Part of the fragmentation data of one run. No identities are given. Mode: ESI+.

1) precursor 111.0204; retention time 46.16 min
BIG PEAKS [above 50% of base peak] | 88.005 97.010
MID-SIZE PEAKS [15-50%] | 106.015
SMALL PEAKS [below 15%] | 57.936 78.995 79.000 87.005 103.010 111.021

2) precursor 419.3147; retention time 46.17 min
BIG PEAKS [above 50% of base peak] | 57.071 71.086 85.102 149.023
SMALL PEAKS [below 15%] | 84.009 89.060 92.012 101.082 119.985 137.944 170.180 217.926 363.126 405.146

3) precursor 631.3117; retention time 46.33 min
BIG PEAKS [above 50% of base peak] | 631.312
MID-SIZE PEAKS [15-50%] | 83.011 194.128 225.092
SMALL PEAKS [below 15%] | 92.012 165.089 179.104 209.114 239.097 240.113 285.113 315.920 367.187 593.938

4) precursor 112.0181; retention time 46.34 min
BIG PEAKS [above 50% of base peak] | 98.008
MID-SIZE PEAKS [15-50%] | 89.002 107.013
SMALL PEAKS [below 15%] | 57.936 59.931 70.942 70.992 72.103 79.997 88.005 88.953 97.010 99.010 106.963

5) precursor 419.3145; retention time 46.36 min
BIG PEAKS [above 50% of base peak] | 57.071 71.086 85.102 149.023
SMALL PEAKS [below 15%] | 53.019 92.013 104.950 167.034 170.926 235.894

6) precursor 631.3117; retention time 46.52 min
BIG PEAKS [above 50% of base peak] | 631.311
MID-SIZE PEAKS [15-50%] | 83.011 194.128 225.092
SMALL PEAKS [below 15%] | 151.109 170.177 179.104 209.114 229.269 285.112 367.190 516.157

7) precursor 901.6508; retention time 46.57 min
BIG PEAKS [above 50% of base peak] | 455.311 469.328
SMALL PEAKS [below 15%] | 92.011 152.130 203.995 441.300 453.665 704.661

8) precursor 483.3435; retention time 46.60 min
BIG PEAKS [above 50% of base peak] | 483.342
SMALL PEAKS [below 15%] | 52.015 74.980 155.142 170.175 176.843 260.278 329.171

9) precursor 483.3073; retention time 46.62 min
BIG PEAKS [above 50% of base peak] | 329.172
MID-SIZE PEAKS [15-50%] | 92.012 136.142 171.004 195.138 343.188 445.082

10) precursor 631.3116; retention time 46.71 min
BIG PEAKS [above 50% of base peak] | 631.312
MID-SIZE PEAKS [15-50%] | 194.128 225.092
SMALL PEAKS [below 15%] | 83.011 92.012 170.177 179.104 240.117 298.965 302.679 331.858 367.190 400.104

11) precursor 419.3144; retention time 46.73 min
BIG PEAKS [above 50% of base peak] | 57.071 71.086 149.023
MID-SIZE PEAKS [15-50%] | 85.102 92.012
SMALL PEAKS [below 15%] | 54.894 170.178 259.014 261.786

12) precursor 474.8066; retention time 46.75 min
BIG PEAKS [above 50% of base peak] | 57.071 71.086 85.102 149.023
SMALL PEAKS [below 15%] | 85.968 105.034 170.168 233.879 237.878 275.169 291.833 389.664 470.032

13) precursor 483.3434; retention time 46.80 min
BIG PEAKS [above 50% of base peak] | 483.342
SMALL PEAKS [below 15%] | 133.918 155.143 286.921 312.753 329.172

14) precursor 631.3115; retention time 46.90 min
BIG PEAKS [above 50% of base peak] | 631.314
MID-SIZE PEAKS [15-50%] | 225.091
SMALL PEAKS [below 15%] | 83.011 92.013 194.128 237.907 285.113 307.227 356.376 366.116

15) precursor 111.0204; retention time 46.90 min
BIG PEAKS [above 50% of base peak] | 97.010
MID-SIZE PEAKS [15-50%] | 88.005 106.015
SMALL PEAKS [below 15%] | 57.936 78.995 78.999 87.004 96.010 111.021

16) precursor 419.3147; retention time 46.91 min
BIG PEAKS [above 50% of base peak] | 57.071 71.086 149.023
MID-SIZE PEAKS [15-50%] | 85.102
SMALL PEAKS [below 15%] | 112.030 210.955 405.176

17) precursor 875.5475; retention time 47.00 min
BIG PEAKS [above 50% of base peak] | 429.210
MID-SIZE PEAKS [15-50%] | 317.085 469.329
SMALL PEAKS [below 15%] | 92.011 136.864 184.080 191.894 357.359 680.968

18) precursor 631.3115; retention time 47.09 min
BIG PEAKS [above 50% of base peak] | 631.312
MID-SIZE PEAKS [15-50%] | 83.011 225.091
SMALL PEAKS [below 15%] | 82.031 92.011 165.089 186.958 194.127 585.855 597.787

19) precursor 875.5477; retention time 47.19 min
BIG PEAKS [above 50% of base peak] | 429.210
MID-SIZE PEAKS [15-50%] | 317.085 469.328
SMALL PEAKS [below 15%] | 92.010 160.795 170.203 204.960 228.135 329.171 429.269 677.687 680.844 765.344

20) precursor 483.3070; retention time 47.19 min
BIG PEAKS [above 50% of base peak] | 329.173
MID-SIZE PEAKS [15-50%] | 87.893 92.010 155.144 171.006 242.130 329.133 410.844

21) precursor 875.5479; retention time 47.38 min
BIG PEAKS [above 50% of base peak] | 429.209
MID-SIZE PEAKS [15-50%] | 317.083 469.328
SMALL PEAKS [below 15%] | 92.010 92.015 142.175 424.448 555.183

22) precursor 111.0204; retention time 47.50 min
BIG PEAKS [above 50% of base peak] | 97.010
MID-SIZE PEAKS [15-50%] | 88.005 106.015
SMALL PEAKS [below 15%] | 52.975 57.936 69.071 78.995 79.000 103.106 104.885 111.021

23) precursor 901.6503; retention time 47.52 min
BIG PEAKS [above 50% of base peak] | 455.313 469.328
SMALL PEAKS [below 15%] | 92.013 170.129 205.102 269.040 319.680 464.234 730.538

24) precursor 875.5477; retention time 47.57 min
BIG PEAKS [above 50% of base peak] | 429.210
MID-SIZE PEAKS [15-50%] | 317.085 469.325
SMALL PEAKS [below 15%] | 79.036 92.010 551.082 680.924

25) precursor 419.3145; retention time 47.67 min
BIG PEAKS [above 50% of base peak] | 57.071 71.086 85.102 149.023
SMALL PEAKS [below 15%] | 73.995 92.011 115.092 128.077

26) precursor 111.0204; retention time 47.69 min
BIG PEAKS [above 50% of base peak] | 88.005 97.010
MID-SIZE PEAKS [15-50%] | 106.015
SMALL PEAKS [below 15%] | 78.995 78.999 87.004 92.011 98.011 111.021

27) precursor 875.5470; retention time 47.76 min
BIG PEAKS [above 50% of base peak] | 429.209
MID-SIZE PEAKS [15-50%] | 317.083 469.329
SMALL PEAKS [below 15%] | 82.074 154.063 229.254 336.988 385.041 429.156 535.211 614.473 668.198 680.474 748.246

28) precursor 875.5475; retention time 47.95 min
BIG PEAKS [above 50% of base peak] | 429.210
MID-SIZE PEAKS [15-50%] | 317.086 469.328
SMALL PEAKS [below 15%] | 92.011 292.834 378.666 467.422 640.159 809.921

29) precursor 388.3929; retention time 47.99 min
BIG PEAKS [above 50% of base peak] | 388.392
MID-SIZE PEAKS [15-50%] | 58.066 91.055 296.331
SMALL PEAKS [below 15%] | 51.923 91.899 94.035 135.856

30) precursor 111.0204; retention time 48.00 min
BIG PEAKS [above 50% of base peak] | 88.005 97.010
MID-SIZE PEAKS [15-50%] | 106.015
SMALL PEAKS [below 15%] | 57.936 78.995 79.000 87.004 100.036 111.021

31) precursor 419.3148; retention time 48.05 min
BIG PEAKS [above 50% of base peak] | 57.071 71.086 149.023
MID-SIZE PEAKS [15-50%] | 85.102
SMALL PEAKS [below 15%] | 92.010 101.093 235.914 301.291

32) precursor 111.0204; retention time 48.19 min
BIG PEAKS [above 50% of base peak] | 88.005 97.010
MID-SIZE PEAKS [15-50%] | 106.015
SMALL PEAKS [below 15%] | 57.936 69.071 78.995 78.999 85.957 86.040 92.013 111.021

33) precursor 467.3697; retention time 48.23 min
BIG PEAKS [above 50% of base peak] | 467.369
SMALL PEAKS [below 15%] | 51.930 62.894 92.010 121.077 215.859 282.301 327.093 345.728 408.751

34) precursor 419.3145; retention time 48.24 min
BIG PEAKS [above 50% of base peak] | 57.071 71.086 149.023
MID-SIZE PEAKS [15-50%] | 85.102
SMALL PEAKS [below 15%] | 92.013 104.137 252.249 342.676

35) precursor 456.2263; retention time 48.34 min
BIG PEAKS [above 50% of base peak] | 138.934 168.944 214.950
MID-SIZE PEAKS [15-50%] | 57.071 71.086
SMALL PEAKS [below 15%] | 92.009 105.001 107.144 170.174 196.939 285.006 288.925 327.075 353.093

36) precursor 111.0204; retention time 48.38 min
BIG PEAKS [above 50% of base peak] | 97.010
MID-SIZE PEAKS [15-50%] | 88.005 106.015
SMALL PEAKS [below 15%] | 71.905 78.995 92.011 111.021

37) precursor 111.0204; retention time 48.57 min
BIG PEAKS [above 50% of base peak] | 88.005 97.010
MID-SIZE PEAKS [15-50%] | 106.015
SMALL PEAKS [below 15%] | 56.927 78.995 78.999 83.061 111.021

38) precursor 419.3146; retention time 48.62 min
BIG PEAKS [above 50% of base peak] | 57.071 71.086 149.023
MID-SIZE PEAKS [15-50%] | 85.102
SMALL PEAKS [below 15%] | 57.068 92.011 388.370

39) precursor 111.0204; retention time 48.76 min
BIG PEAKS [above 50% of base peak] | 97.010
MID-SIZE PEAKS [15-50%] | 88.005 106.015
SMALL PEAKS [below 15%] | 57.936 69.071 78.995 79.000 111.021

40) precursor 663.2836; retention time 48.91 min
BIG PEAKS [above 50% of base peak] | 663.285
MID-SIZE PEAKS [15-50%] | 225.092
SMALL PEAKS [below 15%] | 68.057 83.011 84.062 113.974 194.126 285.113 461.183 619.005 639.371

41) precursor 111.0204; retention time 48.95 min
BIG PEAKS [above 50% of base peak] | 97.010
MID-SIZE PEAKS [15-50%] | 88.005 106.015
SMALL PEAKS [below 15%] | 78.995 78.999 111.021

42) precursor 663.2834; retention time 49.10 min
BIG PEAKS [above 50% of base peak] | 663.284
MID-SIZE PEAKS [15-50%] | 194.128 225.092 285.111 461.184
SMALL PEAKS [below 15%] | 83.011 92.013 170.176 181.778 209.116 349.056

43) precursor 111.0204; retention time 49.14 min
BIG PEAKS [above 50% of base peak] | 97.010
MID-SIZE PEAKS [15-50%] | 88.005 106.015
SMALL PEAKS [below 15%] | 62.917 65.080 78.995 111.021

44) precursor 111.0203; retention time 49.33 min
BIG PEAKS [above 50% of base peak] | 97.010
MID-SIZE PEAKS [15-50%] | 88.005 106.015
SMALL PEAKS [below 15%] | 78.005 78.995 78.999 111.021

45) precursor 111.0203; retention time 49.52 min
BIG PEAKS [above 50% of base peak] | 88.005 97.010
MID-SIZE PEAKS [15-50%] | 106.015
SMALL PEAKS [below 15%] | 61.018 78.995 78.999 111.021

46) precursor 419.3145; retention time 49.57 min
BIG PEAKS [above 50% of base peak] | 57.071 71.086 149.023
MID-SIZE PEAKS [15-50%] | 85.102
SMALL PEAKS [below 15%] | 50.013 54.047

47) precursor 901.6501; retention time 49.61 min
BIG PEAKS [above 50% of base peak] | 455.312 469.326
SMALL PEAKS [below 15%] | 94.101 629.281 677.939 680.937 739.248 778.608

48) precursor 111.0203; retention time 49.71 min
BIG PEAKS [above 50% of base peak] | 88.005 97.010
MID-SIZE PEAKS [15-50%] | 106.015
SMALL PEAKS [below 15%] | 54.909 66.949 78.995 78.999 82.053 102.956 111.021

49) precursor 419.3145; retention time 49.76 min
BIG PEAKS [above 50% of base peak] | 57.071 71.086 149.023
MID-SIZE PEAKS [15-50%] | 85.102
SMALL PEAKS [below 15%] | 163.201 167.034 184.077 419.320

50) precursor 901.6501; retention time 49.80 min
BIG PEAKS [above 50% of base peak] | 455.312 469.328
SMALL PEAKS [below 15%] | 96.003 212.022 390.752 441.296 483.341 680.947 745.812

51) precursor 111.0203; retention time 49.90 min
BIG PEAKS [above 50% of base peak] | 97.010
MID-SIZE PEAKS [15-50%] | 88.005 106.015
SMALL PEAKS [below 15%] | 51.933 78.995 79.000 111.021

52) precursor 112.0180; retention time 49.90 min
BIG PEAKS [above 50% of base peak] | 89.002 98.008
MID-SIZE PEAKS [15-50%] | 107.013
SMALL PEAKS [below 15%] | 71.943 97.010

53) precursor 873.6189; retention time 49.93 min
BIG PEAKS [above 50% of base peak] | 427.281 469.328
SMALL PEAKS [below 15%] | 86.908 441.298 455.312 680.917 778.691

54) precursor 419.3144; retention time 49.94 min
BIG PEAKS [above 50% of base peak] | 57.071 71.086 149.023
MID-SIZE PEAKS [15-50%] | 85.102
SMALL PEAKS [below 15%] | 53.003 80.064 92.013 127.148 167.034 279.159 293.174 319.038 419.314

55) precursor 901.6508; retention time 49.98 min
BIG PEAKS [above 50% of base peak] | 455.312 469.328
MID-SIZE PEAKS [15-50%] | 441.298 483.343
SMALL PEAKS [below 15%] | 136.051 579.256 680.925 738.002 807.316 827.374

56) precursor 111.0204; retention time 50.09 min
BIG PEAKS [above 50% of base peak] | 97.010
MID-SIZE PEAKS [15-50%] | 88.005 106.015
SMALL PEAKS [below 15%] | 57.936 78.995 79.000 111.021

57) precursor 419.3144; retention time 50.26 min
BIG PEAKS [above 50% of base peak] | 57.071 71.086 85.102 149.023
SMALL PEAKS [below 15%] | 53.003 99.117 127.148 167.034 275.163 293.174 419.313

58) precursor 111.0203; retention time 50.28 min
BIG PEAKS [above 50% of base peak] | 97.010
MID-SIZE PEAKS [15-50%] | 88.005 106.015
SMALL PEAKS [below 15%] | 69.071 78.995 78.999 111.021

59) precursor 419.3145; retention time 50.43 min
BIG PEAKS [above 50% of base peak] | 57.071 71.086 85.102 149.023
SMALL PEAKS [below 15%] | 53.003 127.148 167.034 275.163 419.313

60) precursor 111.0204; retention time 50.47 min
BIG PEAKS [above 50% of base peak] | 97.010
MID-SIZE PEAKS [15-50%] | 88.005 106.015
SMALL PEAKS [below 15%] | 64.096 69.071 78.995 79.000 111.021

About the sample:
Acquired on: Q Exactive
Method: iterative inclusion list acquisition
Material: sewage sludge
Project: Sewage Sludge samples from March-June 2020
